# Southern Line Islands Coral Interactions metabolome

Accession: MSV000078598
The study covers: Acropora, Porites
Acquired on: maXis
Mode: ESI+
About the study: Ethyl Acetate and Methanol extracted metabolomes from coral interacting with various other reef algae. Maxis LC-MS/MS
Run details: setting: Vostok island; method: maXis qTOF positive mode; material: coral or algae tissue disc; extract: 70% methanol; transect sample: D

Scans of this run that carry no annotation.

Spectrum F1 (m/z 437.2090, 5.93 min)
135.0772 -- 87.9
173.0798 -- 98.3
182.0264 -- 100.0
182.9648 -- 75.9
191.0702 -- 87.9
234.1222 -- 96.6
234.9910 -- 79.3
240.9319 -- 77.6
242.9598 -- 77.6
269.9509 -- 91.4
300.8991 -- 84.5
303.1232 -- 79.3
343.2670 -- 79.3
348.2432 -- 89.7

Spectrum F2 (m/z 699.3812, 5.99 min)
219.1456 -- 23.2
275.1295 -- 24.1
285.2237 -- 21.1
336.0358 -- 22.4
383.1789 -- 19.7
437.1896 -- 88.1
437.3192 -- 27.2
471.2339 -- 21.5
472.8513 -- 24.6
524.3621 -- 19.7
537.2977 -- 27.2
582.2805 -- 20.6
597.2013 -- 19.7
697.3364 -- 100.0

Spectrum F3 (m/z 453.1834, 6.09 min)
156.0367 -- 71.1
181.0584 -- 74.5
195.9097 -- 83.0
215.1334 -- 86.4
222.0871 -- 84.7
228.2003 -- 76.2
234.0797 -- 69.5
236.1458 -- 69.5
254.0126 -- 100.0
263.1176 -- 71.1
277.1338 -- 84.7
318.1860 -- 69.5
355.0812 -- 79.6
393.1665 -- 83.0

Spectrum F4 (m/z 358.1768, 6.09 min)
98.9813 -- 32.1
107.0842 -- 40.5
121.1005 -- 44.2
156.0337 -- 89.0
157.0453 -- 40.0
168.0724 -- 28.4
196.1139 -- 52.6
228.0597 -- 54.7
230.0622 -- 30.0
237.0612 -- 45.3
238.0644 -- 32.1
277.1365 -- 100.0
293.0522 -- 66.3
311.0622 -- 38.4

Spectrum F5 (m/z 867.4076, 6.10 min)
280.1805 -- 16.9
389.1867 -- 17.3
403.2267 -- 16.0
453.1656 -- 100.0
454.1659 -- 43.9
455.1765 -- 34.2
457.1049 -- 15.6
510.1980 -- 16.0
532.7635 -- 18.6
655.1803 -- 20.7
723.3892 -- 18.6
738.6453 -- 19.4
770.2591 -- 16.5
819.2608 -- 16.0

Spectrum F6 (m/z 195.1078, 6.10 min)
95.0455 -- 36.0
95.1119 -- 8.1
96.9963 -- 52.9
103.0328 -- 22.8
119.9250 -- 25.0
120.9504 -- 25.0
121.0285 -- 100.0
132.9598 -- 9.6
138.9500 -- 60.3
141.0240 -- 23.5
149.0532 -- 28.7
155.0612 -- 33.1
156.9580 -- 5.1
174.9704 -- 21.3

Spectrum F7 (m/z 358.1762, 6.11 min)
124.9907 -- 63.6
131.0003 -- 59.8
147.0288 -- 39.4
171.0011 -- 44.7
183.0378 -- 43.2
196.1087 -- 56.0
228.0561 -- 100.0
231.9774 -- 42.4
237.0706 -- 60.6
241.1486 -- 41.6
268.1329 -- 45.5
277.1346 -- 68.9
301.9224 -- 44.7
317.1788 -- 65.1

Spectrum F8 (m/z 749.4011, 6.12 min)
136.1204 -- 75.0
218.9219 -- 72.9
239.1345 -- 81.3
435.9138 -- 83.3
437.2038 -- 81.3
438.1912 -- 87.5
447.1935 -- 70.8
500.1332 -- 89.6
541.3247 -- 72.9
543.2575 -- 91.7
543.9257 -- 87.5
551.1445 -- 95.9
614.3372 -- 91.7
653.6127 -- 100.0

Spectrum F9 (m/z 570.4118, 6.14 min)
319.1914 -- 37.4
404.1343 -- 35.4
411.1708 -- 32.7
423.7487 -- 35.4
470.0376 -- 35.4
471.0695 -- 30.6
507.2438 -- 29.9
516.3076 -- 41.5
534.3770 -- 32.0
567.3760 -- 74.1
567.8233 -- 31.3
567.8820 -- 100.0
568.3864 -- 46.3
568.8675 -- 32.0

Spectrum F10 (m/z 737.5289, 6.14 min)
135.0495 -- 52.0
251.9642 -- 53.3
252.8686 -- 54.7
269.1209 -- 53.3
276.1339 -- 60.0
308.9694 -- 57.3
396.8412 -- 53.3
410.3116 -- 58.7
472.1069 -- 53.3
482.8142 -- 62.7
511.4303 -- 65.3
563.0007 -- 54.7
580.3271 -- 58.7
735.4028 -- 100.0

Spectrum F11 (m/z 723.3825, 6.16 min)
95.1020 -- 84.1
175.1192 -- 98.4
189.1298 -- 76.2
214.1736 -- 66.6
293.2249 -- 90.5
302.1464 -- 80.9
336.1447 -- 69.8
373.2152 -- 73.0
383.1794 -- 77.7
385.4764 -- 100.0
392.2902 -- 71.4
495.7349 -- 73.0
514.9014 -- 69.8
559.7884 -- 79.3

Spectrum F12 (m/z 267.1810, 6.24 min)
98.9834 -- 100.0
105.0712 -- 16.0
107.0833 -- 20.4
133.0355 -- 19.6
134.0360 -- 23.6
155.0265 -- 23.1
158.1831 -- 18.7
160.0854 -- 18.7
161.0286 -- 16.0
169.0311 -- 16.9
182.0480 -- 19.6
209.1011 -- 19.1
213.9730 -- 16.9
227.8276 -- 18.7
